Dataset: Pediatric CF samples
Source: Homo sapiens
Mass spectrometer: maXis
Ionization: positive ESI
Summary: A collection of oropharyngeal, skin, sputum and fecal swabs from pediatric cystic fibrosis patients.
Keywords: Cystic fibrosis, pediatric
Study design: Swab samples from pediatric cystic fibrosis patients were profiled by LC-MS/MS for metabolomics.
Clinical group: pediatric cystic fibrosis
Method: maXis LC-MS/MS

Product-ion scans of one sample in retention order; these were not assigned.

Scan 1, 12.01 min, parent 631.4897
631.492 44
629.473 12
347.212 16
346.210 10
345.203 36
325.275 8
320.186 23
319.186 100
317.170 21
191.179 8

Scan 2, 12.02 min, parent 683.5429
683.543 100
681.532 23
680.539 26
403.244 57
402.223 14
401.231 60
397.270 23
263.164 16
207.136 18
151.112 21

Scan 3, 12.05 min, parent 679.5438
679.550 100
677.516 29
676.520 34
397.272 23
395.252 39
366.140 28
365.136 58
337.101 29
283.262 91
207.138 25

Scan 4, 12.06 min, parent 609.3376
609.342 100
607.474 7
411.355 9
353.245 17
327.191 8
271.212 7
225.166 7
135.120 13
107.082 11
97.098 7

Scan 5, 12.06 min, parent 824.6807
824.673 30
821.609 7
408.308 6
307.188 7
256.234 16
255.231 100
255.197 6
184.068 6
173.127 5
133.083 7

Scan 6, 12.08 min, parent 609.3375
609.341 100
607.479 12
607.400 10
327.196 10
301.174 16
299.158 10
200.953 9
135.114 9
123.073 12
119.084 11

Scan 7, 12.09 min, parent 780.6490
780.661 29
778.604 9
778.545 10
777.611 10
777.536 7
365.199 7
307.190 9
255.232 100
167.110 7
111.118 7

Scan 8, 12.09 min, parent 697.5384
697.546 100
695.562 19
695.514 30
417.254 16
414.270 32
413.268 52
385.228 28
385.200 27
226.950 23
151.108 17

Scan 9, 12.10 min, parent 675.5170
675.510 100
673.515 69
563.385 38
395.253 14
389.229 25
365.138 19
361.202 21
359.216 20
333.164 17
307.263 17

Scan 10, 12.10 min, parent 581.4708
581.473 100
387.190 6
337.106 10
301.175 10
293.070 6
282.320 7
262.250 34
250.265 6
168.037 7
102.091 6

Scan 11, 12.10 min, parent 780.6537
777.581 12
777.538 14
578.531 10
443.342 11
433.349 11
329.257 10
284.268 12
256.235 29
255.230 100
173.137 10

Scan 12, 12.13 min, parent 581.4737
581.471 100
579.486 8
444.204 7
324.294 6
280.266 7
262.994 8
262.254 11
228.204 5
121.098 9
119.083 6

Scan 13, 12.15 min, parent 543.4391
543.433 18
360.093 6
308.130 7
275.157 5
260.167 21
259.165 100
230.100 7
227.201 5
201.092 15
153.162 5

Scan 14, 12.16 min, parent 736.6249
736.615 17
455.318 11
453.293 41
309.166 11
299.246 13
256.234 22
255.232 100
220.001 11
184.074 12
148.122 13

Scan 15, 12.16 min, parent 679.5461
679.538 100
676.505 21
399.218 18
397.274 49
395.250 21
365.135 53
337.096 22
295.154 23
284.266 18
205.125 17

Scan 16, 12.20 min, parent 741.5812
741.585 100
739.555 26
738.595 7
738.534 9
454.295 8
429.251 8
263.164 8
255.229 9
177.116 8
95.087 13

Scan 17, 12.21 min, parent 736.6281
736.627 21
734.569 7
455.317 9
453.290 11
411.359 9
375.233 7
256.230 34
255.231 100
226.951 11
184.071 10

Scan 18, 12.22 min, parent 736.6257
736.616 9
734.550 6
733.568 6
602.513 7
453.303 12
399.294 7
256.235 37
255.232 100
226.954 6
184.071 12

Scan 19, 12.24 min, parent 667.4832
665.534 78
563.375 70
561.366 52
511.411 100
496.323 51
447.301 50
387.247 79
385.234 80
383.219 84
115.074 47

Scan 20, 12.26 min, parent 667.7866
667.791 100
665.529 55
621.420 30
511.413 38
448.294 23
447.291 32
389.249 26
383.221 24
365.138 33
175.132 26

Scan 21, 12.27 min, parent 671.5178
671.519 79
669.507 32
668.444 31
667.780 51
602.509 29
389.232 34
388.251 35
387.246 100
385.232 49
345.201 34

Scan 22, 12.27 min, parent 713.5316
713.528 100
711.505 44
710.563 13
555.425 13
429.258 25
403.240 25
402.225 12
401.229 53
249.109 16
227.164 16

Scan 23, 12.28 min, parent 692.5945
692.591 27
689.523 51
667.788 14
421.349 14
267.161 13
256.233 27
255.231 100
235.165 14
183.214 14
151.113 17

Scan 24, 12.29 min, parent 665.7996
563.375 72
505.337 81
447.292 83
389.249 68
291.214 64
233.176 100
175.134 49
157.120 50
117.090 86
115.075 70

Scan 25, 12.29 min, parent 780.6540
780.658 11
777.593 6
497.321 7
443.279 5
307.188 7
283.260 7
256.232 19
255.267 6
255.230 100
177.110 8

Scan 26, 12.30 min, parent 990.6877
990.686 100
989.172 46
988.762 46
988.693 81
988.202 47
987.716 88
987.207 67
986.695 33
233.171 39
117.091 36

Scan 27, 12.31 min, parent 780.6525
780.652 11
777.565 4
497.323 5
307.189 4
299.257 4
283.270 6
256.233 18
255.230 100
226.948 5
177.111 4

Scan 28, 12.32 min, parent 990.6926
990.689 64
989.178 45
988.695 65
988.210 44
987.705 100
987.208 82
986.695 24
679.456 25
175.132 23
157.122 20

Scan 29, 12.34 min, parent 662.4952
621.411 39
563.374 26
505.327 59
447.288 47
389.245 37
291.214 29
273.187 41
233.174 81
175.134 100
117.091 23

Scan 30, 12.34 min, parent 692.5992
690.550 14
690.498 8
689.531 14
689.491 10
667.779 19
377.224 8
283.260 11
256.231 10
255.230 100
226.948 10
